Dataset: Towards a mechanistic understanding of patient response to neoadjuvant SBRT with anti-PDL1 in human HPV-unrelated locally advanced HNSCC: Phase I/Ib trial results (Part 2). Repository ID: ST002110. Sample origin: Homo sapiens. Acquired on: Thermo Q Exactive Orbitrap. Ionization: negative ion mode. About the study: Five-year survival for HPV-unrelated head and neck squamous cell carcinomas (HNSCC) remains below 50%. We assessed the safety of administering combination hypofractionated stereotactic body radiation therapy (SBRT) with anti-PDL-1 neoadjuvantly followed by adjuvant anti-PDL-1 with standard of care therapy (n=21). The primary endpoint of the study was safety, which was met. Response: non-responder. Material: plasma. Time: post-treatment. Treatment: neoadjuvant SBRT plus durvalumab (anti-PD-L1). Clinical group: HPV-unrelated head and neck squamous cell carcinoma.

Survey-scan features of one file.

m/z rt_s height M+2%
351.997 60 7.5e3 -
173.117 60 4.7e3 -
91.029 60 1.8e5 -
118.028 60 4.7e3 -
226.830 61 1.7e4 -
173.986 61 1.1e4 -
159.893 61 2.9e4 -
161.893 61 2.1e4 -
168.077 61 6.6e3 -
140.001 61 5.8e3 -
147.055 61 4.8e3 -
118.898 62 7.6e3 -
140.070 62 5.3e3 -
162.967 62 4.0e4 -
143.045 62 2.3e4 -
153.029 62 1.3e4 -
139.039 62 5.9e3 -
117.044 62 5.8e3 -
146.071 62 5.7e3 -
116.042 62 5.3e3 -
89.924 62 5.0e3 -
131.035 63 1.3e4 -
240.981 63 8.1e3 -
192.077 63 7.6e3 -
146.996 63 7.4e3 -
325.818 63 4.4e3 -
84.019 63 1.7e4 -
102.987 63 1.3e4 -
85.998 63 1.2e4 -
132.945 63 6.9e3 -
162.030 64 7.8e3 -
135.956 64 4.0e3 -
106.003 64 6.4e3 -
131.035 66 1.6e4 -
135.030 66 1.5e4 -
189.006 66 1.4e4 -
118.927 66 7.0e3 -
162.967 66 3.7e4 -
156.894 66 2.6e4 -
180.077 66 5.8e3 -
138.055 66 5.1e3 -
118.049 66 4.8e3 -
169.122 66 4.7e3 -
119.024 67 3.0e4 -
149.034 67 9.2e3 -
159.030 67 7.9e3 -
143.034 67 5.6e3 -
79.016 67 5.4e3 -
121.014 67 5.0e3 -
172.957 67 2.2e4 -
135.019 67 1.8e4 -
112.014 67 1.7e4 -
288.778 67 1.2e4 -
239.077 67 8.5e3 -
120.953 67 7.5e3 -
154.025 67 7.3e3 -
144.040 67 7.1e3 -
168.077 67 6.8e3 -
132.945 67 5.7e3 -
256.959 67 5.7e3 -
232.921 67 5.0e3 -
84.008 68 8.5e4 -
140.045 68 5.2e4 -
162.892 68 4.4e4 -
130.982 68 3.9e4 -
152.045 68 3.5e4 -
144.998 68 3.3e4 -
165.041 68 2.7e4 -
208.960 68 1.4e4 -
93.027 68 1.1e4 -
182.056 68 9.9e3 -
174.946 68 9.7e3 -
150.888 68 9.0e3 -
66.016 68 8.5e3 -
140.001 68 8.5e3 -
96.976 68 7.3e3 -
246.007 68 7.2e3 -
142.061 68 6.8e3 -
325.818 68 6.7e3 -
171.040 68 6.5e3 -
134.071 68 6.2e3 -
138.889 68 6.2e3 -
154.050 68 6.0e3 -
119.060 68 5.8e3 -
168.065 68 4.9e3 -
102.063 68 4.5e3 -
172.993 68 1.0e5 -
201.025 68 5.8e4 13
222.976 68 1.0e4 -
154.946 69 7.4e3 -
195.051 69 7.1e3 -
136.014 69 1.5e4 -
144.019 69 8.5e3 -
122.035 70 1.2e5 -
107.024 70 1.1e5 -
108.019 70 8.4e4 -
138.030 70 3.2e4 -
126.030 70 2.6e4 -
169.061 70 1.7e4 -
112.003 70 1.5e4 -
83.000 70 1.2e4 -
137.045 70 1.1e4 -
114.029 70 9.8e3 -
226.965 70 6.7e3 -
96.027 70 6.7e3 -
167.056 70 6.6e3 -
192.077 70 6.5e3 -
142.040 70 6.2e3 -
171.076 70 5.9e3 -
123.019 70 3.3e4 -
155.045 70 2.1e4 -
131.035 70 1.2e4 -
137.023 70 9.1e3 -
76.011 70 6.6e3 -
134.046 70 5.1e3 -
131.035 72 1.5e4 -
132.945 72 5.5e3 -
94.003 72 3.1e4 -
123.038 72 7.3e3 -
135.038 73 4.4e3 -
144.044 73 5.8e3 -
158.035 73 5.1e3 -
130.094 73 4.4e3 -
93.008 74 6.2e4 -
162.967 74 2.7e4 -
109.003 74 2.0e4 -
107.011 74 1.2e4 -
117.019 74 8.5e3 -
121.014 74 5.7e3 -
133.998 74 5.0e3 -
145.999 74 4.9e3 -
72.992 74 7.7e4 -
230.012 74 6.2e4 -
124.014 74 4.9e4 -
120.019 74 3.7e4 -
118.003 74 1.9e4 -
147.030 74 1.5e4 -
121.998 74 1.2e4 -
148.948 74 1.2e4 -
121.003 74 9.5e3 -
123.030 74 9.4e3 -
205.072 74 7.7e3 -
204.943 74 6.0e3 -
232.921 74 5.9e3 -
105.029 74 5.2e3 -
195.051 74 4.4e3 -
196.061 74 4.1e3 -
90.008 75 6.1e4 -
97.003 75 4.1e4 -
150.030 75 2.1e4 -
197.042 75 8.2e3 -
98.011 75 8.0e3 -
158.046 75 5.5e3 -
218.959 75 4.7e3 -
133.014 75 4.6e3 -
99.990 75 4.5e4 -
80.000 75 3.8e4 -
66.008 75 3.5e4 -
107.995 75 1.2e4 -
132.019 75 1.1e4 -
145.014 75 7.0e3 -
173.056 76 5.8e3 -
83.995 76 5.7e3 -
143.034 76 5.0e3 -
132.029 77 1.9e4 -
106.927 77 1.3e4 -
151.025 77 5.5e3 -
96.019 77 2.0e4 -
128.009 77 4.9e3 -
365.003 77 4.8e3 -
111.019 78 8.5e4 -
96.008 78 6.7e4 -
155.001 78 3.6e4 -
115.014 78 2.6e4 -
236.971 78 2.3e4 -
192.927 78 1.4e4 -
176.949 78 1.1e4 -
142.025 78 9.0e3 -
166.025 78 5.1e3 -
142.899 78 5.9e4 -
156.040 78 1.1e4 -
132.943 78 5.7e3 -
102.932 78 5.6e3 -
192.077 78 5.5e3 -
109.014 79 7.6e3 -
295.807 80 3.2e4 -
180.041 80 6.6e3 -
222.030 80 5.4e3 -
187.097 81 2.8e4 -
109.998 81 6.7e3 -
126.038 81 5.7e3 -
207.105 81 4.8e3 -
232.975 81 6.8e3 -
132.944 81 5.7e3 -
139.075 81 4.7e3 -
232.059 82 3.0e4 -
204.063 82 9.0e3 -
107.925 82 7.4e3 -
325.818 82 7.2e3 -
146.937 82 6.2e3 -
246.038 82 5.2e3 -
172.993 82 7.6e4 -
206.861 82 3.4e4 -
147.044 82 2.8e4 -
309.823 82 1.6e4 -
134.060 82 1.6e4 -
89.924 82 9.2e3 -
196.905 82 6.0e3 -
76.957 82 4.9e3 -
158.089 82 4.8e3 -
197.903 82 4.7e3 -
168.040 83 1.2e4 -
243.909 83 1.0e4 -
214.072 83 6.1e3 -
118.013 83 9.4e3 -
176.969 83 7.5e3 -
167.070 83 5.8e3 -
257.925 83 5.1e3 -
144.073 83 4.3e3 -
174.889 84 2.8e4 -
170.056 84 1.1e4 -
78.917 84 1.0e4 -
139.014 84 9.4e3 -
207.077 84 6.6e3 -
144.044 84 6.5e3 -
96.976 84 6.2e3 -
158.045 84 5.7e3 -
142.061 84 5.1e3 -
88.987 84 3.2e4 -
91.930 84 1.5e4 -
222.955 84 1.0e4 -
190.050 84 8.5e3 -
264.836 84 7.1e3 -
116.070 84 6.3e3 -
226.965 84 6.1e3 -
105.959 84 5.8e3 -
159.030 86 6.7e3 -
204.980 87 2.5e4 -
176.046 87 6.9e3 -
266.834 87 6.6e3 -
232.975 87 5.3e3 -
165.836 87 1.1e4 -
181.991 87 1.0e4 -
192.077 87 4.4e3 -
172.105 87 4.3e3 -
344.999 88 8.2e3 -
154.946 88 6.8e3 -
118.028 88 4.1e3 -
103.002 88 4.6e4 -
99.924 88 1.5e4 -
162.933 88 1.2e4 -
115.002 88 9.6e3 -
171.076 88 6.4e3 -
132.943 88 5.2e3 -
138.055 88 5.1e3 -
153.867 88 4.5e3 -
204.943 88 4.2e3 -
76.986 89 5.0e4 -
192.927 89 1.6e4 -
208.939 89 9.8e3 -
195.810 89 9.6e3 -
134.046 89 7.6e3 -
112.026 89 6.3e3 -
140.001 89 6.3e3 -
154.086 89 5.2e3 -
118.950 89 4.9e3 -
168.077 89 4.9e3 -
153.054 89 4.8e3 -
138.928 89 4.6e3 -
154.013 89 4.4e3 -
165.055 90 3.8e4 -
156.920 90 5.7e3 -
144.011 90 4.8e3 -
349.004 91 4.6e3 -
150.947 92 4.2e3 -
106.003 93 4.2e3 -
158.045 93 4.0e3 -
257.925 93 4.7e3 -
163.839 94 1.2e4 -
80.915 94 1.0e4 -
162.018 94 6.0e3 -
197.807 94 1.0e4 -
108.027 94 6.1e3 -
126.934 94 4.9e3 -
188.904 94 4.2e3 -
102.932 95 4.4e3 -
86.006 95 6.2e3 -
117.044 95 5.9e3 -
109.028 95 5.7e3 -
142.040 95 5.5e3 -
241.217 96 8.3e3 -
154.025 96 6.8e3 -
105.029 96 6.5e3 -
224.938 96 5.9e3 -
177.040 96 5.7e3 -
106.013 96 1.0e4 -
115.001 96 8.5e3 -
213.185 96 7.8e3 -
83.012 96 7.6e3 -
146.995 96 6.7e3 -
144.044 96 5.8e3 -
152.034 96 4.4e3 -
138.928 97 4.6e3 -
117.018 98 3.1e4 -
130.094 98 6.9e3 -
116.070 98 6.2e3 -
105.959 98 5.9e3 -
142.061 98 4.2e3 -
84.021 98 1.4e4 -
118.931 98 6.3e3 -
76.957 98 4.5e3 -
141.029 99 2.9e4 -
227.916 99 1.5e4 -
87.027 99 9.5e3 -
89.034 99 9.3e3 -
166.993 99 5.0e3 -
211.882 99 4.7e3 -
76.002 99 1.2e4 -
100.963 99 1.1e4 -
234.923 99 5.9e3 -
275.929 99 4.7e3 -
73.039 100 4.6e4 -
124.998 100 7.9e3 -
128.009 100 5.5e3 -
109.998 100 5.2e3 -
128.958 100 7.2e4 -
116.034 100 6.1e4 -
183.925 100 4.5e4 -
90.018 100 3.8e4 -
129.029 100 3.6e4 -
118.965 100 2.9e4 -
162.967 100 2.8e4 -
142.974 100 2.8e4 -
110.023 100 2.8e4 -
156.990 100 2.6e4 -
90.932 100 2.1e4 -
91.002 100 1.8e4 -
180.972 100 1.5e4 -
94.970 100 1.2e4 -
214.948 100 1.0e4 -
210.900 100 9.5e3 -
97.028 100 7.6e3 -
144.040 100 7.4e3 -
130.956 100 7.3e3 -
194.056 100 7.1e3 -
130.013 100 6.8e3 -
207.945 100 5.9e3 -
228.964 100 5.1e3 -
218.959 100 4.8e3 -
147.019 100 4.8e3 -
118.028 100 4.6e3 -
232.921 100 4.3e3 -
102.018 101 4.8e4 -
117.029 101 2.0e4 -
162.055 101 6.2e3 -
256.959 101 1.4e4 -
146.960 102 1.4e5 -
196.842 102 1.1e5 -
298.807 102 7.6e4 -
160.976 102 5.8e4 -
88.002 102 5.2e4 -
137.034 102 5.1e4 -
187.009 102 3.5e4 -
138.030 102 3.0e4 -
127.013 102 2.4e4 -
299.802 102 1.9e4 -
114.038 102 1.7e4 -
178.942 102 1.5e4 -
203.990 102 1.2e4 -
200.836 102 1.1e4 -
226.965 102 8.8e3 -
154.050 102 7.3e3 -
127.995 102 7.1e3 -
152.034 102 6.4e3 -
111.038 102 5.4e3 -
125.034 102 9.3e4 -
198.839 102 7.9e4 -
84.027 102 7.0e4 -
100.003 102 6.7e4 -
193.910 102 5.1e4 -
104.017 102 2.3e4 -
157.011 102 1.8e4 -
160.953 102 1.5e4 -
189.974 102 1.3e4 -
166.923 102 1.3e4 -
128.045 102 1.2e4 -
131.045 102 1.1e4 -
178.948 102 1.0e4 -
119.946 102 1.0e4 -
172.141 102 8.6e3 -
171.001 102 8.5e3 -
148.918 102 7.8e3 -
210.925 102 7.3e3 -
118.931 102 6.4e3 -
114.988 102 6.2e3 -
150.001 102 5.7e3 -
171.040 102 5.3e3 -
95.024 103 1.6e5 -
101.034 103 5.1e4 -
130.086 103 2.7e4 -
